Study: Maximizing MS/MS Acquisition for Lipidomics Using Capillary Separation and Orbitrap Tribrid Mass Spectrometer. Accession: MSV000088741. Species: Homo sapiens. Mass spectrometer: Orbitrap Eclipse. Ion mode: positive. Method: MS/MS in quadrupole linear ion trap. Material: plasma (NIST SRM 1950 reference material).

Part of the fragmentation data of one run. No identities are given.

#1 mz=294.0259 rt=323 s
>25%: 91.0431; 224.9830. <25%: 72.9581; 81.0380; 102.0910; 143.1460; 158.9760; 202.0750; 216.1781; 227.0220.

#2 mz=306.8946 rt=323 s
>25%: 90.9191; 170.9710. <25%: 81.0680; 99.0190; 121.0210; 123.0751; 164.0050; 165.9531; 239.0941; 248.8531.

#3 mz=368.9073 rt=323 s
>25%: 149.0880; 166.9680; 299.0261; 327.0830. <25%: 72.9360; 90.9420; 224.8880; 281.0560; 282.9020; 300.8770.

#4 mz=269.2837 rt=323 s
>25%: 54.9870; 99.0940. <25%: 56.9071; 68.9860; 81.0171; 83.0850.

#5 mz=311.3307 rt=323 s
>25%: 221.0610; 224.9890; 239.0300. <25%: 56.9170; 68.9930; 71.0680; 73.0340; 83.0581; 91.0850; 238.3010.

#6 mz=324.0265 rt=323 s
>25%: 81.0490; 163.9800; 182.9160; 202.0650. <25%: 56.9930; 58.8930; 101.0620; 123.1201; 144.8400; 172.1541.

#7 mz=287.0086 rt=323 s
>25%: 69.0540; 99.0420. <25%: 62.9250; 72.9580; 82.9900; 132.9521; 166.9570; 215.0290; 241.0311; 269.0480.

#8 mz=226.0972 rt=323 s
>25%: 55.0300; 83.0431; 90.9250. <25%: 56.9200; 68.9731; 72.9661; 80.9840; 84.9621; 121.0051.

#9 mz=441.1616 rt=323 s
>25%: 99.0400; 102.1090; 123.0861; 184.1030; 202.1070; 216.1140; 285.2340; 334.6950; 335.1161; 392.2701.

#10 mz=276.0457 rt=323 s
>25%: 90.9150; 99.0620; 203.8771; 222.1151. <25%: 54.9150; 57.0661; 81.0171; 202.9780; 230.0751; 257.9651.

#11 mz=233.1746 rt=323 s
>25%: 54.8950; 56.9341; 81.0030; 85.0171; 97.0071; 148.9331; 158.8931; 176.8980; 187.1590; 205.1671.

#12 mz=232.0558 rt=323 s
>25%: 204.0701; 206.0291. <25%: 54.9101; 90.9681; 150.0110; 176.1190; 194.0320; 208.9700; 222.0201; 230.1290.

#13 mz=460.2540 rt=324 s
>25%: 123.1240; 167.0420; 216.0771; 222.1241; 225.0730; 239.0970; 240.0090; 246.1920; 300.0291; 360.2010.

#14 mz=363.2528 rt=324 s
>25%: 56.9821; 149.0141. <25%: 90.9570; 98.9220; 102.1270; 123.0410; 158.8880; 201.9631; 251.0480; 313.1631.

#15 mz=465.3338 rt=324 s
>25%: 184.0760; 225.1641; 361.2240; 363.1471; 433.0260. <25%: 237.9990; 301.8251; 360.8610; 362.6680; 364.0561.

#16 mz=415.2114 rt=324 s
>25%: 119.0800; 344.9770. <25%: 73.0200; 90.9640; 399.1501.

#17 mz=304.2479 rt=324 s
>25%: 68.9171; 111.1021. <25%: 54.9251; 70.9290; 80.9770; 99.0660; 113.0441; 123.1651; 199.0830; 202.0550.

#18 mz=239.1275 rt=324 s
>25%: 57.0150; 72.9670; 89.0500; 91.0751; 105.0760; 221.0280. <25%: 68.9481; 95.0580; 97.1060; 133.0750.

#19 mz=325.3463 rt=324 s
>25%: 56.9800; 69.0550; 71.0470; 85.0870; 94.9041; 97.1010; 111.1021; 325.3420. <25%: 55.0170; 233.2090.

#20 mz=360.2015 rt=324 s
>25%: 98.9540; 102.0800; 158.9770; 162.9841; 260.1160. <25%: 100.0151; 105.0390; 115.0880; 145.8770; 216.1441.

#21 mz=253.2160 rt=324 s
>25%: 56.9940; 95.0201; 98.9491; 141.0750; 179.1400; 197.0860. <25%: 69.0600; 84.9891; 96.9660; 109.0520.

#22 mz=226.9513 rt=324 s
>25%: 54.9631; 55.9400; 84.0670; 200.0410. <25%: 57.0010; 73.0530; 84.9210; 88.0461; 90.9521; 210.0290.

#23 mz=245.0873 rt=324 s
>25%: 69.0350; 82.9390; 101.0880; 102.1030; 115.1561; 161.9120; 163.9970; 204.1710; 205.0621; 223.0930.

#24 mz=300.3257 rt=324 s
>25%: 57.0030; 80.9980; 86.1040; 102.0910; 143.0670; 159.0540; 193.1171; 202.0491; 216.0980. <25%: 250.0400.

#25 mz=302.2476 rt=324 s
>25%: 99.0630; 102.1261; 123.1460; 202.1060. <25%: 58.0220; 62.0220; 141.0481; 144.9560; 162.0280; 213.1540.

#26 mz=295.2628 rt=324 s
>25%: 91.0400; 225.0551. <25%: 72.9560; 81.0701; 123.0480; 158.9910; 227.0310.

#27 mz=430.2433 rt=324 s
>25%: 119.0620; 135.0960. <25%: 85.1191; 89.0861; 91.0721; 98.9670; 344.0531; 362.0441; 397.0830; 414.0550.

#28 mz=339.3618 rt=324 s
>25%: 70.9960; 82.9740; 85.0970; 97.0670; 173.0160; 175.0850; 213.0401; 229.2070; 293.0481; 321.1790.

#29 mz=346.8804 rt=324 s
>25%: 102.0720; 223.9471. <25%: 80.9070; 90.9550; 99.9851; 124.1650; 143.0550; 222.0481; 291.0000; 291.3170.

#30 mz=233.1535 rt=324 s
>25%: 59.0010; 84.9680; 120.9971; 123.1090; 159.1330; 177.0361; 187.0750; 194.9040; 205.0481; 215.0720.

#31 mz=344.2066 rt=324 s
>25%: 202.0030; 203.0480; 220.1051; 221.0540; 326.9910. <25%: 98.9650; 102.1121; 123.1200; 144.1401; 164.0821.

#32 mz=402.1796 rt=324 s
>25%: 56.9300; 149.0280; 221.9590; 224.1441; 224.9360; 225.9150; 226.9560; 228.1270; 240.0061; 241.1451.

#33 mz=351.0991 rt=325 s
>25%: 101.1070; 227.9830. <25%: 80.9650; 85.0910; 91.0130; 102.0220; 143.0401; 158.9770; 202.0340; 282.7540.

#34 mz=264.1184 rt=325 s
>25%: 204.0820; 222.0381. <25%: 56.9990; 81.0451; 102.1120; 123.0660; 206.0680; 219.8350; 246.1931; 247.0341.

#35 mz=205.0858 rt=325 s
>25%: 54.9510; 100.0431; 148.0200; 168.0650. <25%: 86.0001; 88.1090; 148.9150; 149.9560; 173.9540; 182.9050.

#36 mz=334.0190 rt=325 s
>25%: 164.0340; 192.8220; 210.9700. <25%: 85.0421; 191.0350; 202.1301; 228.8311; 244.0210; 301.9800; 315.9701.

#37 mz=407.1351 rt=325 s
>25%: 102.1400; 270.8790; 335.1190; 336.9460; 357.1151. <25%: 146.0590; 226.9621; 285.2131; 339.0201; 361.0011.

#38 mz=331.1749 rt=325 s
>25%: 98.9930. <25%: 54.9630; 71.0460; 81.0621; 90.9321; 107.9540; 176.8250; 228.9080; 270.9870; 313.1740.

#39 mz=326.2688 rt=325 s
>25%: 56.9450; 58.9330; 71.0681; 121.0351; 183.1700. <25%: 85.0541; 88.0490; 117.0520; 164.9371; 175.1180.

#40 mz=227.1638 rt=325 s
>25%: 55.0381; 83.0640; 90.9850. <25%: 56.9020; 72.9901; 84.8951.

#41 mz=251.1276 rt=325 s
>25%: 58.9450; 98.9130; 149.0490. <25%: 56.9961; 94.9941; 120.0340; 152.9651; 177.1180; 228.0770; 233.2840.

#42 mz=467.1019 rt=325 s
>25%: 80.9460; 166.2160; 184.1080; 262.7861; 268.8811; 352.8511; 364.0840; 371.0000; 385.1700; 420.2991.

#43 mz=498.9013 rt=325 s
>25%: 123.0250; 158.8850; 216.1011; 226.9771; 391.8390. <25%: 81.0200; 91.0540; 234.2111; 362.8080; 391.1600.

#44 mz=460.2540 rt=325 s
>25%: 149.0301; 166.8370; 216.0750; 221.0591; 222.9740; 224.9890; 227.0070; 245.9970; 247.2950; 301.0020.

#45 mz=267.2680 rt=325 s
>25%: 56.9110; 84.9240; 99.0500; 226.0910; 244.0810. <25%: 95.1251; 103.0220; 109.0051; 225.1391; 248.9811.

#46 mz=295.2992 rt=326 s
>25%: 225.0070. <25%: 56.9310; 73.0161; 91.0610; 102.1240; 123.1060; 202.1110; 227.0150.

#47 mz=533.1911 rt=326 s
>25%: 149.1360; 167.0700; 220.9710; 222.0760; 224.9111; 238.7420; 239.1490; 240.0890; 299.1380; 299.8690.

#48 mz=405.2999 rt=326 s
>25%: 57.0721; 123.1191; 149.0140; 222.9711; 224.0711; 226.0050; 227.1280; 239.8540; 241.1051; 297.8810.

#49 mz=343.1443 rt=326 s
>25%: 202.0530; 220.0871. <25%: 72.8811; 81.0630; 90.9560; 102.0920; 105.0240; 123.0761; 143.0051; 163.0121.

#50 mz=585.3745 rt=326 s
>25%: 184.0261; 202.0280; 284.1181. <25%: 123.0890; 216.2570; 302.2670; 384.9720; 385.2831; 485.2250; 485.5590.

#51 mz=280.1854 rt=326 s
>25%: 148.9370; 149.9810. <25%: 56.9820; 58.0561; 81.0610; 101.0661; 142.8660; 171.1130; 202.2111; 261.9890.

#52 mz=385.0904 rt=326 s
>25%: 102.0920; 184.1510; 202.0790; 221.0880; 225.0401; 239.1080; 334.6920; 335.2271. <25%: 149.0220; 227.0240.

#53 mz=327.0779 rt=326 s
>25%: 98.9840; 221.1391; 225.0170; 239.0741. <25%: 81.1040; 123.1441; 164.0080; 202.0040; 216.1880; 234.0800.

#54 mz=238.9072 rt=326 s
>25%: 44.9030; 73.0031; 88.9920; 90.9530; 105.0071; 221.0940. <25%: 58.9590; 95.0090; 122.9950; 183.1060.

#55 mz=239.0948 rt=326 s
>25%: 56.9380; 73.0021; 86.0520; 90.9740; 98.9481; 103.0041; 116.9350; 155.9020; 222.1280. <25%: 158.0870.

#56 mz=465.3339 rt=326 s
>25%: 84.0391; 184.0930; 268.8210; 360.8481; 362.0431; 364.0850; 385.2620. <25%: 102.0281; 241.8310; 297.1760.

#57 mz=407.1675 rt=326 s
>25%: 101.9990; 123.1630; 202.0391; 256.2920; 284.0250; 287.2001; 335.1720; 356.7971; 357.3260. <25%: 242.9470.

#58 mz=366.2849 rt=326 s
>25%: 56.9650; 101.0350; 102.0890; 142.0470; 157.0561; 163.8260; 246.1000; 346.3621. <25%: 184.9290; 320.1540.

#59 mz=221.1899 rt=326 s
>25%: 73.0441; 91.0630. <25%: 58.0780; 81.0191; 102.0711; 122.9620; 137.0121; 161.0430; 203.0710; 203.9801.

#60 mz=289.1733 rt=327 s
>25%: 90.9820. <25%: 55.0220; 57.0590; 83.1180; 95.0580; 99.0041; 148.1080; 166.0010; 220.9890; 271.2440.

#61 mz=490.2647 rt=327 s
>25%: 99.0361; 102.1151; 225.2700; 246.1691; 265.9810; 270.0540; 348.9101; 402.0391; 420.0120. <25%: 343.8350.

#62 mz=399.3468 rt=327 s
>25%: 56.9931; 71.0080; 86.0920; 88.0851; 101.0630; 110.9830; 129.0350; 214.9921; 259.0221. <25%: 54.9991.

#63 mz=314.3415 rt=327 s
>25%: 54.9380; 81.0201; 90.9830; 92.0191; 148.9680; 150.0100; 225.0571. <25%: 79.0630; 99.0450; 153.0500.

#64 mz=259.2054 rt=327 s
>25%: 128.8661; 158.9671; 166.9711; 213.0120; 214.9200. <25%: 86.0151; 156.8900; 182.9240; 185.0560; 241.0850.

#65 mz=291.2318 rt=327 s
>25%: 58.9471; 81.0900; 89.0140; 101.0260; 121.0600; 123.0861; 161.0750; 178.8901; 214.8910; 273.0681.

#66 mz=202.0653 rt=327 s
>25%: 61.9581; 102.1210; 145.0800. <25%: 43.9751; 84.0900; 85.0070; 99.0191; 101.0280; 115.0000; 123.0110.

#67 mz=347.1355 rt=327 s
>25%: 224.0730. <25%: 80.9470; 100.1141; 102.0520; 103.0791; 123.0271; 124.0481; 206.0521; 246.9601; 291.0061.

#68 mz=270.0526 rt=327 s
>25%: 99.0711; 100.0870; 164.0410. <25%: 55.8960; 57.0220; 70.9830; 95.0770; 109.0981; 157.9970; 242.0160.

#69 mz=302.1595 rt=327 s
>25%: 99.0581; 102.0601; 123.0581; 202.1241. <25%: 54.9651; 58.0160; 81.0551; 141.0450; 162.1050; 213.1800.

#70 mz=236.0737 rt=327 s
>25%: 56.9250; 57.9421; 95.0540; 179.1220; 180.1250; 219.0101. <25%: 87.0431; 122.9961; 140.9360; 204.0701.

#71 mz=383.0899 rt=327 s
>25%: 216.0231; 241.9710. <25%: 126.0971; 157.9680; 202.9181; 230.8401; 259.1391; 259.9431; 314.9280; 327.0181.

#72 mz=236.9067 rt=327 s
>25%: 57.0710; 59.0110; 81.0540; 90.9281; 97.0030; 107.0640; 123.0830; 161.1901; 191.1931; 218.9730.

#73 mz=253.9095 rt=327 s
>25%: 56.9431; 90.9710; 105.1101; 197.8861; 225.9121; 230.0170; 230.7630; 236.0780. <25%: 87.0970; 197.1590.

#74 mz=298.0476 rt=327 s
>25%: 72.9710; 80.9481; 91.0341; 98.9970; 164.0270; 226.0071; 226.7600; 228.1021; 228.8710; 280.0251.

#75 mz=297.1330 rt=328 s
>25%: 54.9071; 56.9510; 72.9900; 91.1180; 225.0320; 227.0161. <25%: 81.0490; 97.0960; 228.9400; 281.1620.

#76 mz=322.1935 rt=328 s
>25%: 81.0250; 99.0281; 102.1170; 123.0530; 143.1250; 163.9801; 193.0310; 202.0101; 216.1570; 260.1580.

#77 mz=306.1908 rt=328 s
>25%: 99.0380; 164.0290; 164.9661; 182.9931. <25%: 56.9740; 113.0470; 123.0880; 193.1440; 228.1670; 288.1111.

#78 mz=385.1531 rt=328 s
>25%: 111.0550; 129.0200; 147.0271; 355.1350. <25%: 56.9220; 100.9660; 164.0161; 227.9351; 246.9700; 285.0310.

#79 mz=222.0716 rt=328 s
>25%: 204.0831. <25%: 72.9820; 74.0661; 91.0701; 92.0360; 100.0990; 166.0551; 202.0590.

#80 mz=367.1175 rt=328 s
>25%: 225.9940; 243.9530. <25%: 59.0230; 84.9850; 91.0110; 262.0270.

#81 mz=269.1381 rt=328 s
>25%: 54.9611; 57.0180; 71.0260; 99.0290; 100.0830; 158.1130; 164.0340. <25%: 55.9270; 88.0550; 97.0171.

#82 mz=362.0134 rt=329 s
>25%: 91.0201; 225.8900. <25%: 123.1020; 125.0361; 164.0700; 172.0071; 204.7920; 220.9420; 238.9480; 244.1790.

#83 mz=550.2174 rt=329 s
>25%: 221.1350; 222.1840; 223.1480; 225.0390; 227.0420; 239.1651; 240.1790; 241.0461; 242.0010; 295.1000.

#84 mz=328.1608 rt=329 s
>25%: 202.1371; 221.1320; 224.9580; 239.1280. <25%: 81.0780; 99.0480; 143.1040; 145.0110; 216.0000; 228.0020.

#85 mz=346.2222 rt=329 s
>25%: 102.1220; 223.9970. <25%: 123.1300; 124.1011; 142.0211; 142.9230; 222.9930; 246.1980; 246.9510; 291.2470.

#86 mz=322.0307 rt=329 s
>25%: 91.0120; 98.9690; 102.0560; 123.1230; 143.0190; 164.0800; 202.1130; 225.8461; 260.0720; 304.1940.

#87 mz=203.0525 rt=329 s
>25%: 145.9461; 149.0390. <25%: 56.9810; 87.0900; 121.1140; 123.0360; 123.9980; 134.9940; 145.0420; 187.0470.

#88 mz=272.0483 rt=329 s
>25%: 70.9051; 91.0281; 109.0840; 143.1080; 244.9050; 255.0810. <25%: 69.0060; 80.9911; 149.0311; 199.0160.

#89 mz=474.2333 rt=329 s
>25%: 216.1210. <25%: 101.9350; 184.0891; 186.0420; 241.9890; 259.9840; 260.3260; 371.8670; 424.3470; 456.3110.

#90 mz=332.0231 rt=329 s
>25%: 99.0191; 149.0860; 190.8730; 208.9330. <25%: 102.0801; 109.1260; 110.9831; 123.0990; 142.9620; 314.1731.

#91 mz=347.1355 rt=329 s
>25%: 80.9570; 98.9950; 102.1340; 112.9970; 142.0360; 168.9710; 184.1720; 202.1111; 223.9540; 224.9470.

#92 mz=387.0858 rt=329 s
>25%: 148.9111; 221.0380; 225.0100; 226.9780; 241.0670; 301.1030. <25%: 72.9901; 91.0340; 226.0190; 298.9781.

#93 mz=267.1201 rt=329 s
>25%: 57.0381; 81.0670; 84.9751; 98.9751; 226.0630; 244.0161. <25%: 95.1001; 102.9021; 123.1220; 209.2091.

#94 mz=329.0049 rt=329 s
>25%: 91.0191; 98.9920; 149.0310. <25%: 86.0261; 123.1540; 182.0750; 226.8990; 230.1941; 239.0760; 240.8971.

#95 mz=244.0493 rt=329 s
>25%: 54.9631; 72.9110; 83.0500; 84.9110; 159.8951; 164.0461; 226.0910. <25%: 102.9921; 123.1080; 144.0070.

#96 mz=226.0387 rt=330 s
>25%: 54.9921; 82.9950; 90.9680. <25%: 56.9731; 72.9921; 84.9171; 121.0950; 209.1120.

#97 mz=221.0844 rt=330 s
>25%: 149.0220. <25%: 56.9870; 73.0780; 75.0160; 91.0680; 92.9920; 177.0530; 178.8920; 205.0580; 208.9770.

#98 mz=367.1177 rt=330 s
>25%: 101.0340; 226.0100; 227.0061; 243.9541; 244.9740. <25%: 58.8900; 84.8870; 183.9610; 202.0760; 262.1140.

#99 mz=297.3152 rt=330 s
>25%: 54.8930; 56.8951; 73.0441; 91.0910; 225.0531; 226.9881. <25%: 81.0730; 229.1080; 280.9510; 283.0590.

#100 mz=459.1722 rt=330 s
>25%: 123.1051; 216.1561; 225.0270; 225.9370; 239.1210; 240.0820; 246.0900; 360.1300. <25%: 149.0170; 222.0730.
